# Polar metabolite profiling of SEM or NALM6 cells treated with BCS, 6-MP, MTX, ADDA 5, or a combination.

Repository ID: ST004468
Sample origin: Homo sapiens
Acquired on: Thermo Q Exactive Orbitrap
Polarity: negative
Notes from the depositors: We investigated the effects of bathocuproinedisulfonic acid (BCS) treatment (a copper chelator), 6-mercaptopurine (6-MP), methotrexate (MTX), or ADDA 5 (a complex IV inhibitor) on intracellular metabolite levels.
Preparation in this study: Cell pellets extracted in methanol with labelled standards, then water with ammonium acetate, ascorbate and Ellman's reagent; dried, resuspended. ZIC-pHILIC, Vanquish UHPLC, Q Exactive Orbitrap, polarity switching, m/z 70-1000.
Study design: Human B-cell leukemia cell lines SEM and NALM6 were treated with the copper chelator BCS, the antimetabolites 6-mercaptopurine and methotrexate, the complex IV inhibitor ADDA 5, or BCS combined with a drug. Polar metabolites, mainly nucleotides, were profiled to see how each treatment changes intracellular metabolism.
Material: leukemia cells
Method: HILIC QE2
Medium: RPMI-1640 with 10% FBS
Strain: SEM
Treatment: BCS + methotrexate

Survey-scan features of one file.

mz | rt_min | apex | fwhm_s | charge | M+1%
129.021 | 8.72 | 2.6e7 | 18 | 1 | 6
145.010 | 8.72 | 6.7e6 | 9 | - | -
394.965 | 8.77 | 3.1e7 | 3 | 1 | 16
135.031 | 8.77 | 1.5e7 | 6 | - | -
335.043 | 8.77 | 1.1e7 | 3 | 1 | 11
201.053 | 8.77 | 1.0e7 | 10 | 1 | 8
257.981 | 8.77 | 3.0e6 | 3 | 1 | 15
334.047 | 8.77 | 2.6e6 | 3 | - | -
141.032 | 8.77 | 2.5e6 | 10 | - | -
231.063 | 8.79 | 5.4e6 | 9 | 1 | 9
226.997 | 8.79 | 3.2e6 | 13 | - | -
365.054 | 8.81 | 9.2e6 | 9 | 1 | 11
161.010 | 8.82 | 3.5e6 | 15 | - | -
195.052 | 8.84 | 5.5e6 | 10 | 1 | 7
165.042 | 8.87 | 1.8e8 | 12 | 1 | 6
339.075 | 8.87 | 4.0e7 | 9 | 1 | 11
338.078 | 8.87 | 1.0e7 | 9 | - | -
371.020 | 8.87 | 4.3e6 | 15 | - | -
309.064 | 8.94 | 2.4e6 | 16 | - | -
265.057 | 8.96 | 7.6e6 | 12 | 1 | 11
169.015 | 8.96 | 3.7e6 | 15 | 1 | 9
168.014 | 8.96 | 2.6e6 | 12 | - | -
435.079 | 9.01 | 2.4e6 | 18 | - | -
101.025 | 9.06 | 4.9e6 | 7 | - | -
343.042 | 9.06 | 3.9e6 | 16 | 1 | 13
245.031 | 9.06 | 3.1e6 | 14 | 1 | 11
375.038 | 9.13 | 5.3e6 | 6 | 1 | 13
394.965 | 9.14 | 8.3e7 | 3 | 1 | 15
257.981 | 9.14 | 2.3e7 | 3 | 1 | 12
306.986 | 9.14 | 2.2e7 | 3 | 1 | 11
101.025 | 9.14 | 6.3e6 | 12 | - | -
119.036 | 9.14 | 3.5e6 | 13 | - | -
174.962 | 9.16 | 3.7e6 | 4 | - | -
87.009 | 9.19 | 3.1e7 | 7 | - | -
124.009 | 9.19 | 1.6e7 | 10 | - | -
145.063 | 9.19 | 1.5e7 | 15 | - | -
394.967 | 9.21 | 5.0e7 | 3 | 1 | 16
306.986 | 9.21 | 1.2e7 | 3 | - | -
257.982 | 9.21 | 7.9e6 | 3 | 1 | 14
71.014 | 9.21 | 4.8e6 | 6 | - | -
175.009 | 9.21 | 4.0e6 | 7 | - | -
175.018 | 9.23 | 3.1e7 | 7 | - | -
174.964 | 9.23 | 1.3e7 | 16 | - | -
175.012 | 9.23 | 5.5e6 | 10 | - | -
300.040 | 9.23 | 2.4e6 | 12 | - | -
175.087 | 9.26 | 1.4e7 | 18 | 1 | 7
175.014 | 9.26 | 8.6e6 | 12 | - | -
174.018 | 9.26 | 4.6e6 | 26 | - | -
178.033 | 9.26 | 3.6e6 | 22 | - | -
351.058 | 9.28 | 4.7e7 | 18 | 1 | 14
394.965 | 9.28 | 4.6e7 | 3 | 1 | 18
87.009 | 9.28 | 3.9e7 | 18 | 1 | 3
306.985 | 9.28 | 7.7e6 | 3 | - | -
113.026 | 9.28 | 7.6e6 | 23 | - | -
257.981 | 9.28 | 6.8e6 | 3 | 1 | 10
99.009 | 9.28 | 3.0e6 | 29 | - | -
175.026 | 9.31 | 3.5e9 | 20 | 1 | 7
115.005 | 9.31 | 1.3e8 | 22 | 1 | 5
394.965 | 9.36 | 3.5e7 | 3 | 1 | 14
127.005 | 9.36 | 9.5e6 | 25 | - | -
373.040 | 9.36 | 8.5e6 | 22 | - | -
306.986 | 9.36 | 7.8e6 | 3 | - | -
257.981 | 9.36 | 4.7e6 | 3 | 1 | 18
175.010 | 9.36 | 3.5e6 | 6 | - | -
261.073 | 9.37 | 8.4e6 | 11 | 1 | 15
360.047 | 9.37 | 2.8e6 | 24 | - | -
85.029 | 9.38 | 3.1e6 | 28 | - | -
175.051 | 9.40 | 2.6e6 | 22 | - | -
359.044 | 9.43 | 1.7e7 | 24 | - | -
331.072 | 9.43 | 5.6e6 | 57 | - | -
358.047 | 9.43 | 4.1e6 | 24 | - | -
175.033 | 9.45 | 5.3e7 | 13 | - | -
175.035 | 9.45 | 2.2e7 | 6 | - | -
327.048 | 9.48 | 3.9e6 | 13 | 1 | 14
175.018 | 9.50 | 1.6e7 | 6 | - | -
146.047 | 9.50 | 5.4e6 | 6 | - | -
254.992 | 9.50 | 2.9e6 | 6 | 1 | 4
277.057 | 9.53 | 8.1e6 | 16 | 1 | 13
367.053 | 9.55 | 1.5e7 | 19 | - | -
385.063 | 9.55 | 4.2e6 | 22 | 1 | 15
305.052 | 9.55 | 3.3e6 | 29 | - | -
375.039 | 9.57 | 5.4e6 | 13 | 1 | 12
381.982 | 9.57 | 3.1e6 | 21 | - | -
111.010 | 9.57 | 2.6e6 | 64 | - | -
146.047 | 9.65 | 1.4e8 | 12 | 1 | 5
128.037 | 9.65 | 2.9e7 | 12 | 1 | 6
96.970 | 9.65 | 5.4e6 | 6 | - | -
102.056 | 9.65 | 4.4e6 | 12 | 1 | 4
138.021 | 9.70 | 9.0e6 | 16 | 1 | 7
309.019 | 9.70 | 4.9e6 | 13 | 1 | 13
96.970 | 9.72 | 6.8e6 | 12 | - | -
182.060 | 9.74 | 6.5e6 | 16 | - | -
244.059 | 9.74 | 2.4e6 | 16 | 1 | 8
174.042 | 9.79 | 4.7e6 | 13 | 1 | 7
261.073 | 9.82 | 3.2e6 | 12 | 1 | 10
132.032 | 9.84 | 2.6e6 | 12 | - | -
503.055 | 9.92 | 5.8e7 | 13 | 1 | 21
153.998 | 9.92 | 5.0e7 | 16 | 1 | 6
304.061 | 9.92 | 3.5e7 | 12 | 1 | 11
435.079 | 9.92 | 1.1e7 | 14 | 1 | 17
